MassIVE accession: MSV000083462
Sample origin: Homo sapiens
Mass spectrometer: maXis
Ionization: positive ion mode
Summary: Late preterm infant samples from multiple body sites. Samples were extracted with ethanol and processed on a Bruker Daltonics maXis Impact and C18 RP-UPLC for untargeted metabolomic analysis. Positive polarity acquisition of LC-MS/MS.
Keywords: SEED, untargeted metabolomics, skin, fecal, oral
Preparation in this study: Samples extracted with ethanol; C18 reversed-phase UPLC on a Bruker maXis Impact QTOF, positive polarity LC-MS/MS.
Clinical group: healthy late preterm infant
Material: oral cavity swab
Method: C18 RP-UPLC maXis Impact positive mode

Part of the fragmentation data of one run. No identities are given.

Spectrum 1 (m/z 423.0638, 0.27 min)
strong (>30%): 365.105 203.052
medium (5-30%): 366.108 185.042

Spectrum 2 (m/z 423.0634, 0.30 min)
strong (>30%): 365.104 203.053
medium (5-30%): 366.105 245.063 244.078 200.046 185.040
weak (<5%): 163.058

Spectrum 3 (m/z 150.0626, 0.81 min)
strong (>30%): 105.035 95.049
medium (5-30%): 106.038 99.006 77.039

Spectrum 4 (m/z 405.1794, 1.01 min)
strong (>30%): 263.080 245.069 217.074 199.065
medium (5-30%): 264.085 235.083 227.058 218.076 149.060 143.107
weak (<5%): 246.071 200.067 187.024 105.037

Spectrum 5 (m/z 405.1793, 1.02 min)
strong (>30%): 245.070 235.085 217.074
medium (5-30%): 263.079 246.070 240.093 227.062 218.073 199.064 181.052 105.033
weak (<5%): 341.165 251.012 236.085 233.072 191.026 149.060 125.097

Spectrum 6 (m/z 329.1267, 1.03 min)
strong (>30%): 149.060 105.033
medium (5-30%): 217.074 205.039 187.028
weak (<5%): 253.150 235.082 199.065 179.059 161.048

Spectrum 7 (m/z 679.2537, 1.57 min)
strong (>30%): 365.136 337.105
medium (5-30%): 366.140 338.106
weak (<5%): 379.053 367.143 362.006 337.060 291.090 259.021

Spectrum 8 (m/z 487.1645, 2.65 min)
strong (>30%): 301.074 209.079
medium (5-30%): 302.077
weak (<5%): 303.069 226.026 210.080

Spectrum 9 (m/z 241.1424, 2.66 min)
strong (>30%): 126.056
medium (5-30%): 241.138 217.075 149.098 127.058 121.067 105.035
weak (<5%): 235.086 153.022 111.030 106.043 95.047

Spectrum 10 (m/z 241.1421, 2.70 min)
strong (>30%): 126.056 105.034
medium (5-30%): 241.141 163.074 135.082 131.087 121.064 111.031 95.085 95.048 77.040 69.072
weak (<5%): 149.095 147.083 128.037 99.081 97.064

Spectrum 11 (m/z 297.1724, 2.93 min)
strong (>30%): 297.173 279.171 261.160
medium (5-30%): 295.155 295.118 285.072 251.180 233.162 223.067 215.023 207.149 181.050 165.098 163.037 149.020 124.052 109.064 97.065

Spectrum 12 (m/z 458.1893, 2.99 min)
strong (>30%): 305.092 287.082 249.066 231.056
medium (5-30%): 458.191 442.193 440.181 415.254 414.166 396.153 306.097 283.152 281.137 247.085 229.075 213.046
weak (<5%): 441.181 250.070

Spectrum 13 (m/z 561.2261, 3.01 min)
strong (>30%): 387.135 249.066 231.055
medium (5-30%): 405.146 388.138 250.069 213.045
weak (<5%): 389.148 337.106

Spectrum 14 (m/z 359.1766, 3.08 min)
strong (>30%): 235.087 217.076
medium (5-30%): 236.089 233.071 218.081 199.066 181.055 163.076 105.035
weak (<5%): 359.177 253.098 215.062

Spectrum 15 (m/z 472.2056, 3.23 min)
strong (>30%): 472.206 454.195
medium (5-30%): 455.198 171.093 158.085
weak (<5%): 456.193 426.204 408.243 391.235 390.232 265.143 265.108 225.105 185.109 181.051 157.078

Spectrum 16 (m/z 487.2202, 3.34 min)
strong (>30%): 487.221
medium (5-30%): 485.246 335.096 319.141 301.138 277.104 267.157 259.090 181.052 137.060
weak (<5%): 355.173 329.124 285.137 279.124 249.096 233.081 182.055 177.090

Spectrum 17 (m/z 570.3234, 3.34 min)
strong (>30%): 570.324 329.129 323.149 267.159
medium (5-30%): 527.298 337.109 325.201 325.167 319.106 307.154 301.134 285.141 283.124 268.160 264.152 249.115 219.104 181.051

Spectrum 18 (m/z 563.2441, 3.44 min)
strong (>30%): 319.110 301.100
medium (5-30%): 563.244 320.114 263.083 245.073
weak (<5%): 302.101 227.062

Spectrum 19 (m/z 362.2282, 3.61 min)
strong (>30%): 345.185 163.078 105.036
medium (5-30%): 346.187 309.103 301.097 263.129 257.107 247.111 233.094 172.134 167.073 164.080 133.087 107.051 89.063 87.048 73.031

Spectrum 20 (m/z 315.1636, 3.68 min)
strong (>30%): 149.062 133.066 107.051
medium (5-30%): 150.065 134.071 108.054 105.072 105.036
weak (<5%): 176.120 121.067

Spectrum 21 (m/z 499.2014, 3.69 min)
strong (>30%): 499.202
medium (5-30%): 497.301 305.031 304.038 293.141 291.163 291.124 286.073 285.068 283.035 268.068 267.087 267.057 233.082 215.025 197.018 151.041 107.050

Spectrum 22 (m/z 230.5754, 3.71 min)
strong (>30%): 215.026 197.015 149.062 105.036
medium (5-30%): 216.030 179.005 163.031 160.994 150.066 106.039 95.051 77.041
weak (<5%): 198.019 181.042

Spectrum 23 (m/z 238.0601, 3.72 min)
strong (>30%): 168.997 150.987 149.062 105.036
medium (5-30%): 231.000 212.987 195.013 194.976 151.989 106.039 95.051 77.041
weak (<5%): 187.009 182.978 150.065 148.990 132.976 91.057

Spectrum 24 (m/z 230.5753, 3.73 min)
strong (>30%): 215.026 197.015 149.062 105.036
medium (5-30%): 216.028 179.005 160.994 150.065 106.039 95.051 77.041
weak (<5%): 198.019 163.029

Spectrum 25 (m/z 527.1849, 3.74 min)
strong (>30%): 181.052
medium (5-30%): 325.096 185.083 182.055 153.057
weak (<5%): 199.063 155.073

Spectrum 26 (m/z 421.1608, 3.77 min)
strong (>30%): 247.088 229.079
medium (5-30%): 421.160 419.243 285.073 267.058 248.091 215.027 211.070 151.039 149.062 105.036
weak (<5%): 419.178 249.120 249.076 233.084 229.045 217.084

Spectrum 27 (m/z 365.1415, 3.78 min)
strong (>30%): 365.144 363.189 349.205
medium (5-30%): 363.155 350.199 347.187 285.066 251.129 229.077 215.024 197.014 165.093 163.081 161.098 155.111 149.062 137.061 125.098

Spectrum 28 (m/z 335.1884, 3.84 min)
strong (>30%): 335.189 150.065 149.062
medium (5-30%): 333.178 318.213 267.056 263.095 251.130 233.117 221.080 215.026 197.015 191.081 163.078 151.100 139.077 106.036 105.035

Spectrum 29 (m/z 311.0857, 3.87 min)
strong (>30%): 156.079 156.014 108.046
medium (5-30%): 311.086 245.107 218.026 173.061 157.082 155.071 154.063 92.051
weak (<5%): 230.083 141.055 127.052

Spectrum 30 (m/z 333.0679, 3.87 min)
strong (>30%): 149.062
medium (5-30%): 333.067 215.025 209.072 150.065 105.035
weak (<5%): 331.214 331.156 197.016 191.063
